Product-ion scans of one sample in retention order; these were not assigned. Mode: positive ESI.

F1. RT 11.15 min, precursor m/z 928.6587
• 87.0464 — 100
• 117.0942 — 15
• 145.0895 — 15
• 157.1230 — 6
• 175.1378 — 9
• 200.1267 — 23
• 203.1315 — 58
• 229.1492 — 14
• 233.1769 — 18
• 258.1689 — 10
• 261.1733 — 9
• 319.2192 — 10
• 399.2406 — 6
• 417.2549 — 8
• 465.3431 — 6
• 649.4244 — 10
• 765.5073 — 7
• 881.6025 — 6
• 924.6550 — 6
• 925.6757 — 6
• 928.6576 — 21

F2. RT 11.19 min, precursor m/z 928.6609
• 87.0456 — 100
• 117.0938 — 24
• 145.0886 — 24
• 157.1277 — 12
• 175.1396 — 10
• 200.1263 — 14
• 203.1323 — 40
• 229.1470 — 11
• 233.1791 — 17
• 261.1778 — 12
• 319.2121 — 8
• 355.0736 — 8
• 417.2500 — 14
• 926.1827 — 14
• 928.6613 — 32

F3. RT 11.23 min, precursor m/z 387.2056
• 283.1549 — 8
• 284.2972 — 7
• 327.1882 — 6
• 341.1992 — 42
• 342.2057 — 9
• 384.3194 — 6
• 385.2631 — 25
• 385.2963 — 13
• 387.2051 — 100

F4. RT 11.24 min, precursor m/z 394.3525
• 134.0990 — 12
• 322.2592 — 20
• 323.2636 — 7
• 379.3181 — 8
• 394.3522 — 100

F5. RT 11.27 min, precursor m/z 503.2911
• 399.2448 — 8
• 457.2862 — 26
• 458.2792 — 6
• 500.3969 — 5
• 501.3418 — 13
• 501.3876 — 24
• 501.5321 — 6
• 503.2929 — 100

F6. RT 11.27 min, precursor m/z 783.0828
• 81.0288 — 14
• 87.0460 — 35
• 99.0829 — 14
• 115.1132 — 76
• 116.1220 — 12
• 117.0917 — 40
• 173.1576 — 100
• 175.1387 — 17
• 185.1379 — 21
• 203.1339 — 18
• 214.1581 — 21
• 231.1986 — 36
• 233.1794 — 19
• 289.2433 — 18
• 387.2759 — 11
• 429.2983 — 13
• 487.3303 — 12
• 779.5416 — 23
• 780.5209 — 14

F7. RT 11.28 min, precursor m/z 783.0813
• 81.0327 — 18
• 87.0452 — 54
• 99.0820 — 11
• 101.0993 — 10
• 115.0777 — 14
• 115.1139 — 78
• 116.1175 — 11
• 117.0940 — 36
• 173.1556 — 100
• 174.1584 — 13
• 175.1346 — 17
• 185.1399 — 12
• 203.1308 — 17
• 214.1613 — 21
• 231.2015 — 33
• 233.1748 — 10
• 243.1811 — 14
• 261.1769 — 10
• 371.2428 — 10
• 591.3740 — 11
• 780.5209 — 14
• 781.5230 — 12

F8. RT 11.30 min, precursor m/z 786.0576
• 81.0330 — 2
• 87.0468 — 8
• 115.1132 — 10
• 117.0949 — 4
• 159.1428 — 2
• 173.1568 — 18
• 174.1595 — 2
• 175.1367 — 2
• 185.1380 — 2
• 203.1322 — 2
• 214.1610 — 5
• 231.1998 — 7
• 311.2238 — 2
• 387.2739 — 2
• 429.2950 — 3
• 719.5594 — 2
• 782.8766 — 5
• 783.2145 — 8
• 783.5470 — 7
• 783.8803 — 2
• 784.5537 — 4
• 786.0609 — 100

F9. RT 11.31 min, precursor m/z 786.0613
• 87.0459 — 3
• 115.1138 — 8
• 117.0928 — 2
• 157.1267 — 2
• 173.1562 — 18
• 174.1601 — 6
• 175.1365 — 4
• 185.1379 — 4
• 214.1605 — 5
• 231.1984 — 6
• 233.1769 — 2
• 369.2712 — 2
• 387.2759 — 3
• 429.2903 — 2
• 445.3189 — 3
• 545.3715 — 2
• 719.5563 — 5
• 720.5504 — 2
• 782.8764 — 3
• 783.2034 — 5
• 783.5334 — 5
• 786.0648 — 100

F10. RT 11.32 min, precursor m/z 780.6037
• 87.0459 — 17
• 99.0821 — 7
• 101.0996 — 10
• 115.0766 — 7
• 115.1138 — 72
• 117.0930 — 29
• 157.1277 — 6
• 173.1577 — 100
• 174.1636 — 10
• 175.1371 — 18
• 185.1389 — 26
• 203.1308 — 9
• 214.1626 — 17
• 231.2012 — 25
• 233.1813 — 16
• 243.1815 — 8
• 289.2435 — 7
• 355.0776 — 7
• 371.2598 — 7
• 487.3265 — 7
• 719.5553 — 12
• 720.5508 — 7

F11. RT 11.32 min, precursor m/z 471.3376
• 469.3098 — 4
• 469.3863 — 8
• 471.3377 — 100

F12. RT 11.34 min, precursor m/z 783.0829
• 81.0322 — 13
• 87.0461 — 20
• 115.0768 — 5
• 115.1137 — 67
• 117.0931 — 27
• 173.1573 — 100
• 174.1565 — 6
• 175.1356 — 11
• 185.1392 — 21
• 200.1264 — 5
• 203.1318 — 10
• 214.1594 — 25
• 215.1622 — 6
• 231.1999 — 27
• 233.1755 — 12
• 243.1822 — 7
• 313.2066 — 6
• 347.2849 — 5
• 429.2895 — 7
• 719.5510 — 17
• 779.5295 — 5
• 780.5260 — 7

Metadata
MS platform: maXis
This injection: run type: blank; method: C18 RP-UHPLC, maXis Impact, positive mode
Accession: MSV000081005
